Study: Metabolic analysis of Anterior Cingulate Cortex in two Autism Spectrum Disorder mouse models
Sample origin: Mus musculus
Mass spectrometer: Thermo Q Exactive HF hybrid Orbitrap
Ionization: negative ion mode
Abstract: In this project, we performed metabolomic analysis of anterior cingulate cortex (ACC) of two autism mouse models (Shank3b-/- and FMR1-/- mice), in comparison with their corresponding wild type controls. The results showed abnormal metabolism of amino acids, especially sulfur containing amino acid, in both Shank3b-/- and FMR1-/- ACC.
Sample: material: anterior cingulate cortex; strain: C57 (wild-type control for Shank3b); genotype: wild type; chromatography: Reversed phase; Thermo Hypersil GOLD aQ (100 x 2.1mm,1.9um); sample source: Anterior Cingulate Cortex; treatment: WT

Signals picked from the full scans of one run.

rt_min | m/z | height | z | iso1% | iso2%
13.97 | 239.0342 | 1.5e5 | - | - | -
13.97 | 945.4607 | 1.4e5 | - | - | -
13.97 | 125.0593 | 1.0e5 | - | - | -
13.97 | 290.0312 | 1.0e5 | - | - | -
13.98 | 393.1726 | 6.5e5 | 1 | 27 | -
13.98 | 812.4119 | 3.5e5 | - | - | -
13.98 | 645.3283 | 2.5e5 | - | - | -
13.98 | 623.3463 | 2.4e5 | - | - | -
13.98 | 427.0893 | 2.2e5 | - | - | -
13.98 | 488.1306 | 2.0e5 | - | - | -
13.98 | 487.1321 | 1.7e5 | - | - | -
13.98 | 440.0416 | 1.6e5 | - | - | -
13.98 | 333.2212 | 1.6e5 | - | - | -
13.98 | 633.3699 | 1.5e5 | - | - | -
13.98 | 511.0205 | 1.4e5 | - | - | -
13.98 | 183.0134 | 1.3e5 | - | - | -
13.98 | 102.7744 | 1.2e5 | - | - | -
13.98 | 492.2307 | 1.0e5 | - | - | -
14.00 | 343.2286 | 8.9e5 | 1 | 27 | -
14.00 | 341.2131 | 3.9e5 | - | - | -
14.00 | 281.2128 | 3.8e5 | - | - | -
14.00 | 279.1638 | 3.3e5 | - | - | -
14.00 | 321.2107 | 2.1e5 | - | - | -
14.00 | 481.3005 | 1.9e5 | - | - | -
14.00 | 465.1034 | 1.5e5 | - | - | -
14.00 | 365.1788 | 1.5e5 | - | - | -
14.00 | 442.0375 | 1.0e5 | - | - | -
14.01 | 397.1698 | 2.3e5 | - | - | -
14.01 | 669.4581 | 2.2e5 | - | - | -
14.01 | 619.4453 | 2.2e5 | - | - | -
14.03 | 257.2128 | 8.6e5 | - | - | -
14.03 | 115.9229 | 3.4e5 | - | - | -
14.03 | 323.1980 | 2.1e5 | - | - | -
14.03 | 536.2379 | 1.0e5 | - | - | -
14.04 | 327.1646 | 1.1e6 | 1 | 22 | -
14.04 | 283.2286 | 7.1e5 | - | - | -
14.04 | 313.2393 | 5.7e5 | - | - | -
14.04 | 375.0949 | 4.6e5 | - | - | -
14.04 | 315.2548 | 4.1e5 | - | - | -
14.04 | 284.2239 | 3.1e5 | - | - | -
14.04 | 383.1937 | 2.8e5 | 1 | 33 | -
14.04 | 630.3891 | 2.3e5 | - | - | -
14.04 | 119.9248 | 1.8e5 | - | - | -
14.04 | 171.0206 | 1.0e5 | - | - | -
14.06 | 263.2022 | 5.0e5 | - | - | -
14.06 | 369.1381 | 3.0e5 | - | - | -
14.06 | 591.4139 | 2.9e5 | - | - | -
14.06 | 381.0871 | 2.9e5 | - | - | -
14.06 | 225.2232 | 2.5e5 | - | - | -
14.06 | 302.2919 | 2.1e5 | - | - | -
14.06 | 235.1708 | 1.7e5 | - | - | -
14.06 | 891.5971 | 1.4e5 | - | - | -
14.08 | 301.1669 | 1.1e6 | 1 | 15 | -
14.08 | 361.1882 | 3.2e5 | - | - | -
14.08 | 115.9433 | 2.9e5 | - | - | -
14.08 | 115.9163 | 1.5e5 | - | - | -
14.08 | 116.9518 | 1.3e5 | - | - | -
14.08 | 358.2969 | 1.2e5 | - | - | -
14.09 | 383.2207 | 8.9e5 | - | - | -
14.09 | 305.1801 | 4.3e5 | - | - | -
14.09 | 323.2604 | 2.5e5 | - | - | -
14.09 | 481.1739 | 1.2e5 | - | - | -
14.10 | 421.2272 | 9.4e5 | - | - | -
14.10 | 163.8409 | 1.4e5 | - | - | -
14.10 | 429.3338 | 1.3e5 | - | - | -
14.10 | 515.3393 | 1.2e5 | - | - | -
14.12 | 498.1541 | 1.0e6 | 1 | 41 | -
14.12 | 287.2234 | 8.3e5 | 1 | 16 | -
14.12 | 321.2208 | 6.2e5 | - | - | -
14.12 | 325.2755 | 3.3e5 | 1 | 20 | -
14.12 | 371.3172 | 2.3e5 | - | - | -
14.12 | 443.0665 | 2.3e5 | - | - | -
14.12 | 322.2760 | 2.2e5 | - | - | -
14.12 | 382.2963 | 1.4e5 | - | - | -
14.12 | 593.4302 | 1.4e5 | - | - | -
14.14 | 384.3126 | 5.4e5 | 1 | 21 | -
14.14 | 345.2442 | 2.2e5 | - | - | -
14.14 | 430.3549 | 1.6e5 | - | - | -
14.15 | 321.2108 | 7.3e5 | - | - | -
14.15 | 360.2224 | 4.2e5 | - | - | -
14.15 | 324.2917 | 1.6e5 | - | - | -
14.15 | 165.8379 | 1.3e5 | - | - | -
14.17 | 319.1956 | 1.1e6 | 1 | 22 | -
14.17 | 541.1795 | 5.7e5 | - | - | -
14.17 | 419.1221 | 2.7e5 | - | - | -
14.17 | 367.2862 | 1.7e5 | - | - | -
14.17 | 384.2763 | 1.4e5 | - | - | -
14.17 | 321.0927 | 1.1e5 | - | - | -
14.18 | 381.1770 | 2.0e5 | - | - | -
14.20 | 319.2287 | 5.3e5 | 1 | 19 | -
14.20 | 331.2500 | 3.7e5 | - | - | -
14.20 | 585.2056 | 2.9e5 | - | - | -
14.21 | 841.5821 | 9.3e5 | - | - | -
14.21 | 403.1962 | 3.0e5 | - | - | -
14.21 | 629.2316 | 2.0e5 | - | - | -
14.21 | 522.2635 | 1.9e5 | - | - | -
14.21 | 498.2638 | 1.6e5 | - | - | -
14.21 | 485.6831 | 1.4e5 | - | - | -
14.21 | 225.0259 | 1.3e5 | - | - | -
14.23 | 283.2284 | 8.0e5 | 1 | 25 | -
14.23 | 239.0603 | 7.9e5 | - | - | -
14.23 | 299.2600 | 6.8e5 | - | - | -
14.23 | 337.1861 | 6.6e5 | - | - | -
14.23 | 481.2584 | 6.3e5 | - | - | -
14.23 | 224.0282 | 2.5e5 | - | - | -
14.23 | 375.2757 | 2.1e5 | - | - | -
14.24 | 149.0246 | 3.2e5 | - | - | -
14.24 | 452.2791 | 3.0e5 | - | - | -
14.24 | 148.0283 | 2.3e5 | - | - | -
14.24 | 252.9291 | 1.3e5 | - | - | -
14.26 | 526.3161 | 8.0e5 | 1 | 36 | -
14.26 | 661.3862 | 6.9e5 | - | - | -
14.26 | 705.4125 | 3.9e5 | - | - | -
14.26 | 647.3858 | 3.2e5 | 1 | 36 | -
14.26 | 489.2476 | 2.8e5 | - | - | -
14.26 | 441.1809 | 2.8e5 | - | - | -
14.26 | 561.4024 | 2.1e5 | - | - | -
14.26 | 481.2076 | 1.3e5 | - | - | -
14.26 | 186.9741 | 1.2e5 | - | - | -
14.26 | 153.0038 | 1.1e5 | - | - | -
14.26 | 454.2142 | 1.1e5 | - | - | -
14.27 | 423.1160 | 8.6e5 | - | - | -
14.27 | 407.1882 | 7.4e5 | - | - | -
14.27 | 651.3781 | 4.9e5 | - | - | -
14.27 | 441.1056 | 3.0e5 | - | - | -
14.27 | 395.1538 | 2.9e5 | - | - | -
14.27 | 501.1478 | 2.4e5 | - | - | -
14.27 | 791.5661 | 2.1e5 | - | - | -
14.27 | 749.4383 | 2.0e5 | - | - | -
14.27 | 379.1937 | 1.8e5 | - | - | -
14.27 | 106.2783 | 1.6e5 | - | - | -
14.27 | 377.2329 | 1.5e5 | - | - | -
14.27 | 504.1413 | 1.4e5 | - | - | -
14.27 | 521.2248 | 1.2e5 | - | - | -
14.27 | 385.2171 | 1.2e5 | - | - | -
14.27 | 374.2408 | 1.1e5 | - | - | -
14.29 | 381.3426 | 5.1e5 | - | - | -
14.29 | 381.1604 | 3.7e5 | - | - | -
14.29 | 842.5857 | 2.9e5 | - | - | -
14.29 | 257.2129 | 2.3e5 | - | - | -
14.29 | 359.1673 | 1.2e5 | - | - | -
14.30 | 643.2908 | 1.0e6 | 1 | 38 | -
14.30 | 658.4199 | 5.6e5 | - | - | -
14.30 | 894.4619 | 2.7e5 | - | - | -
14.30 | 338.1884 | 1.7e5 | - | - | -
14.30 | 535.1299 | 1.5e5 | - | - | -
14.32 | 568.0218 | 4.5e5 | - | - | -
14.32 | 593.4299 | 2.9e5 | - | - | -
14.32 | 624.1879 | 2.9e5 | - | - | -
14.32 | 869.6930 | 1.5e5 | - | - | -
14.32 | 382.0791 | 1.4e5 | - | - | -
14.32 | 463.2527 | 1.4e5 | - | - | -
14.34 | 450.2637 | 1.0e6 | 1 | 18 | -
14.34 | 142.0677 | 1.0e6 | - | - | -
14.34 | 309.2055 | 9.8e5 | - | - | -
14.34 | 481.2368 | 6.9e5 | 1 | 33 | -
14.34 | 668.1955 | 6.7e5 | 1 | 43 | -
14.34 | 1137.5463 | 6.1e5 | - | - | -
14.34 | 327.1275 | 5.0e5 | - | - | -
14.34 | 333.2266 | 4.7e5 | - | - | -
14.34 | 142.0713 | 4.0e5 | - | - | -
14.34 | 152.9963 | 3.9e5 | - | - | -
14.34 | 625.1883 | 3.4e5 | - | - | -
14.34 | 332.2307 | 3.3e5 | - | - | -
14.34 | 102.5601 | 3.2e5 | - | - | -
14.34 | 403.1640 | 3.2e5 | - | - | -
14.34 | 142.3187 | 3.0e5 | - | - | -
14.34 | 505.1382 | 2.9e5 | - | - | -
14.34 | 890.5943 | 2.2e5 | - | - | -
14.34 | 420.2442 | 1.5e5 | - | - | -
14.34 | 381.2598 | 1.4e5 | - | - | -
14.34 | 532.2329 | 1.1e5 | - | - | -
14.35 | 345.2113 | 1.1e6 | 1 | 21 | -
14.35 | 386.2378 | 8.7e5 | - | - | -
14.35 | 299.2599 | 8.3e5 | - | - | -
14.35 | 289.2188 | 5.5e5 | - | - | -
14.35 | 563.4175 | 5.1e5 | - | - | -
14.35 | 431.1551 | 5.0e5 | 1 | 39 | -
14.35 | 623.4182 | 4.6e5 | - | - | -
14.35 | 790.5633 | 4.2e5 | - | - | -
14.35 | 445.2406 | 4.1e5 | - | - | -
14.35 | 491.1225 | 3.8e5 | 1 | 47 | -
14.35 | 293.2128 | 3.5e5 | - | - | -
14.35 | 401.1439 | 3.4e5 | - | - | -
14.35 | 627.3815 | 3.2e5 | - | - | -
14.35 | 115.9259 | 2.9e5 | - | - | -
14.35 | 404.1630 | 2.5e5 | - | - | -
14.35 | 459.1381 | 2.5e5 | - | - | -
14.35 | 549.1453 | 2.5e5 | - | - | -
14.35 | 445.1367 | 2.4e5 | - | - | -
14.35 | 419.2448 | 1.8e5 | - | - | -
14.35 | 754.5768 | 1.5e5 | - | - | -
14.35 | 311.2600 | 1.2e5 | - | - | -
14.35 | 132.9431 | 1.1e5 | - | - | -
14.37 | 381.0773 | 5.8e5 | - | - | -
14.37 | 473.1534 | 3.0e5 | - | - | -
14.37 | 595.2906 | 2.7e5 | - | - | -
14.37 | 321.2441 | 2.4e5 | - | - | -
14.37 | 868.6903 | 2.3e5 | - | - | -
14.37 | 487.1686 | 2.1e5 | - | - | -
